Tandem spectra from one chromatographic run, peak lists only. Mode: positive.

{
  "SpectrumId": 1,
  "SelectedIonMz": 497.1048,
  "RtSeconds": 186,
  "peaks": [[366.0987, 54], [355.0721, 87], [353.0565, 69], [245.0293, 51], [203.0173, 63], [179.0157, 39], [175.0204, 71], [148.0260, 42], [147.0226, 95], [137.0006, 100]]
}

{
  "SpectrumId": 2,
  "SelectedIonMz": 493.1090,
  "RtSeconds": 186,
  "peaks": [[366.0993, 14], [365.0928, 68], [363.0789, 33], [245.0305, 24], [203.0160, 27], [189.0365, 39], [177.0358, 13], [175.0188, 24], [163.0184, 29], [147.0220, 100]]
}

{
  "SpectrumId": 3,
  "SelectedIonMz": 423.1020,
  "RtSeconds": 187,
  "peaks": [[340.0805, 18], [339.0771, 100], [338.0665, 12], [337.0619, 51], [229.0352, 18], [203.0160, 54], [175.0192, 18], [163.0181, 55], [147.0211, 15], [121.0037, 96]]
}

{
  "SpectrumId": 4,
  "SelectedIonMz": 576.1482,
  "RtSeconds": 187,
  "peaks": [[449.0808, 66], [407.0693, 32], [389.0592, 24], [365.0573, 52], [339.0769, 93], [337.0616, 39], [245.0301, 65], [175.0197, 25], [128.0467, 100], [121.0041, 34]]
}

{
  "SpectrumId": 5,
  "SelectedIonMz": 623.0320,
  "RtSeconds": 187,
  "peaks": [[623.0322, 100], [558.0147, 26], [541.0071, 9], [540.0043, 85], [477.9855, 34], [475.9903, 19], [455.9813, 16], [415.9671, 13], [413.9702, 10], [393.9644, 19]]
}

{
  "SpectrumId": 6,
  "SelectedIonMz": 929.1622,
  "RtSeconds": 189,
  "peaks": [[466.0801, 28], [465.0768, 100], [447.0657, 29], [423.0651, 21], [405.0536, 13], [381.0521, 16], [355.0732, 30], [287.0411, 8], [245.0298, 24], [137.0002, 9]]
}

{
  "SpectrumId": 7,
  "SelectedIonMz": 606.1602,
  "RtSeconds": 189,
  "peaks": [[501.1158, 51], [461.0822, 54], [449.0808, 33], [365.0554, 53], [339.0768, 100], [337.0603, 47], [245.0286, 47], [163.0188, 45], [158.0606, 32], [121.0040, 85]]
}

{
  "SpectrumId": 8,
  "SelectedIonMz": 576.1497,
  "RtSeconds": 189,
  "peaks": [[487.0989, 62], [365.0557, 32], [339.0750, 100], [337.0606, 72], [245.0315, 68], [175.0216, 36], [163.0170, 37], [147.0231, 57], [128.0472, 47], [121.0045, 61]]
}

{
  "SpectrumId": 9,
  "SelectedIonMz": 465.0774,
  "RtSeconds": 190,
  "peaks": [[381.0534, 32], [355.0723, 81], [353.0570, 100], [245.0300, 60], [227.0182, 32], [203.0166, 33], [179.0149, 32], [177.0357, 29], [175.0195, 44], [137.0005, 93]]
}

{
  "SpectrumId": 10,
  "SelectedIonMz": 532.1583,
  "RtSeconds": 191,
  "peaks": [[449.0836, 28], [365.0583, 48], [340.0794, 21], [339.0765, 100], [337.0615, 58], [245.0296, 73], [175.0185, 34], [152.0501, 35], [121.0044, 44], [84.0520, 28]]
}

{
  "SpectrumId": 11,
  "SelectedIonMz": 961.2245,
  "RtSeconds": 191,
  "peaks": [[487.0606, 35], [484.5547, 7], [481.1095, 16], [465.0775, 12], [450.0846, 8], [449.0807, 26], [365.0578, 31], [340.0815, 16], [339.0772, 100], [245.0308, 9]]
}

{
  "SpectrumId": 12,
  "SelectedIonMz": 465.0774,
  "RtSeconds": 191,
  "peaks": [[381.0530, 24], [355.0724, 67], [353.0569, 94], [245.0301, 53], [227.0182, 27], [203.0165, 36], [179.0147, 32], [177.0355, 28], [175.0194, 43], [137.0005, 100]]
}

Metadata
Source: Pholiota flammans
Mass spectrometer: impact HD
Material: mushroom fruiting body tissue
Setting: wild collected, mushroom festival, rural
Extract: methanol
Study: Mount Pisgah Mushrooms 2019 Samples
Repository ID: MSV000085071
